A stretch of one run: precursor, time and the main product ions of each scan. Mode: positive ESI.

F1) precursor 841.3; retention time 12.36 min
DOMINANT (above 70% of base peak) at m/z 481.8.
MAJOR (30-70%) at m/z 482.8, 313.6, 311.6, 243.4.
MINOR (10-30%) at m/z 314.6, 245.4, 123.2.
TRACE (below 10%) at m/z 841.3, 580.1, 578.1, 500.9, 499.9, 339.6, 312.6, 244.4, 189.3, 187.3, 173.5, 169.3, 151.2, 141.2, 95.2.

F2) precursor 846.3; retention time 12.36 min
DOMINANT (above 70% of base peak) at m/z 846.3.
MINOR (10-30%) at m/z 661.0, 660.0, 620.1.
TRACE (below 10%) at m/z 685.1, 684.1, 659.0, 658.0, 650.1, 621.1, 619.1, 619.1, 618.1, 618.1, 589.8, 498.8, 497.8, 405.5, 380.6, 314.6, 313.6, 311.6, 289.5, 173.5, 173.5, 94.1, 94.1, 94.0.

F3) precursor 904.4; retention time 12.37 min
DOMINANT (above 70% of base peak) at m/z 904.4.
MINOR (10-30%) at m/z 661.0, 660.0.
TRACE (below 10%) at m/z 874.9, 743.2, 742.2, 711.1, 648.9, 647.9, 497.8, 347.4, 323.7, 313.6, 311.6, 267.4, 244.9, 205.7, 173.5, 164.9, 162.4, 146.9, 146.8, 146.8, 136.2, 132.6, 109.2, 100.6, 100.6.

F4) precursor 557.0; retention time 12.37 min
DOMINANT (above 70% of base peak) at m/z 279.4.
MAJOR (30-70%) at m/z 371.6, 89.1.
MINOR (10-30%) at m/z 177.3, 173.5, 133.2.
TRACE (below 10%) at m/z 557.0, 372.6, 327.5, 313.6, 173.6, 173.3.

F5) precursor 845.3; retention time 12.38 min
DOMINANT (above 70% of base peak) at m/z 485.9, 484.9, 314.6, 313.6, 245.4.
MAJOR (30-70%) at m/z 660.0, 620.1, 619.1, 619.1, 483.8, 315.6, 246.4, 228.4, 227.4, 173.5.
MINOR (10-30%) at m/z 845.3, 684.1, 658.0, 618.1, 486.9, 380.6, 288.5, 247.4, 229.4, 190.3, 189.3, 171.3, 125.2.

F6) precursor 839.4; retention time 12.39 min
DOMINANT (above 70% of base peak) at m/z 339.6, 313.6.
MAJOR (30-70%) at m/z 579.1, 578.1, 314.6.
MINOR (10-30%) at m/z 539.8, 340.6, 311.6.
TRACE (below 10%) at m/z 566.9, 565.9, 540.8, 495.8, 480.9, 479.8, 465.7, 312.6, 265.5, 247.5, 243.4, 239.5, 191.2, 135.3, 123.2, 121.2, 109.2, 97.2, 95.2.

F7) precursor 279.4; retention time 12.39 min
DOMINANT (above 70% of base peak) at m/z 279.4.
MAJOR (30-70%) at m/z 149.2.
MINOR (10-30%) at m/z 219.3, 201.2.
TRACE (below 10%) at m/z 279.5, 109.2, 95.2, 81.2, 69.1, 57.1.

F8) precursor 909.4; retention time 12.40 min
DOMINANT (above 70% of base peak) at m/z 311.6.
MAJOR (30-70%) at m/z 550.9, 549.9, 518.9, 517.9, 281.4, 225.3, 173.5.
MINOR (10-30%) at m/z 909.6, 536.9, 535.9, 313.6, 313.5, 312.6, 189.3, 173.5.
TRACE (below 10%) at m/z 877.4, 876.2, 519.8, 428.6, 394.4, 377.5, 314.5, 300.9, 282.4, 267.7, 250.9, 210.7.

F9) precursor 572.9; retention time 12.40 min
DOMINANT (above 70% of base peak) at m/z 572.9, 262.4.
MINOR (10-30%) at m/z 263.4, 220.3, 218.3, 173.5, 89.1.
TRACE (below 10%) at m/z 573.1, 572.9, 556.0, 537.9, 313.6, 276.4, 234.4, 217.3, 202.3, 176.3, 173.6, 173.5, 133.2, 102.9, 95.2.

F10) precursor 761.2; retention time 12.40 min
DOMINANT (above 70% of base peak) at m/z 534.9.
MAJOR (30-70%) at m/z 535.9, 204.3.
MINOR (10-30%) at m/z 761.2, 313.6, 296.5.
TRACE (below 10%) at m/z 726.1, 547.4, 504.7, 499.9, 497.9, 314.6, 278.5, 241.4, 222.4, 219.6, 214.5, 205.3, 193.6, 180.5, 173.5, 146.9, 146.9, 146.8, 139.2, 139.2, 89.1.

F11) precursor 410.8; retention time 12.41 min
DOMINANT (above 70% of base peak) at m/z 239.4, 89.1.
MAJOR (30-70%) at m/z 133.2.
MINOR (10-30%) at m/z 395.7, 393.7, 240.4, 195.3, 173.5.
TRACE (below 10%) at m/z 410.7, 360.1, 280.5, 263.5, 183.3, 177.3, 146.9, 146.9, 146.8, 109.2, 104.9, 97.2, 95.2, 85.2, 85.1, 83.2, 81.2.

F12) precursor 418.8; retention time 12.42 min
DOMINANT (above 70% of base peak) at m/z 418.8.
MINOR (10-30%) at m/z 136.2.
TRACE (below 10%) at m/z 418.8, 418.7, 402.6, 401.6, 395.4, 267.7, 211.9, 202.3, 201.3, 183.3, 179.9, 173.5, 173.5, 149.2, 147.2, 129.2, 111.2, 109.2, 109.0, 101.2, 95.2, 85.2, 71.2.

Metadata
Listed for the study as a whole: Synechococcus, environmental samples
Mass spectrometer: Orbitrap ID-X
Method: Orbitrap ID-X, positive mode, MS2
Extract: PPL solid-phase extraction
Material: algal extract
Data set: DOM Interlab-LCMS 2021 - lab13
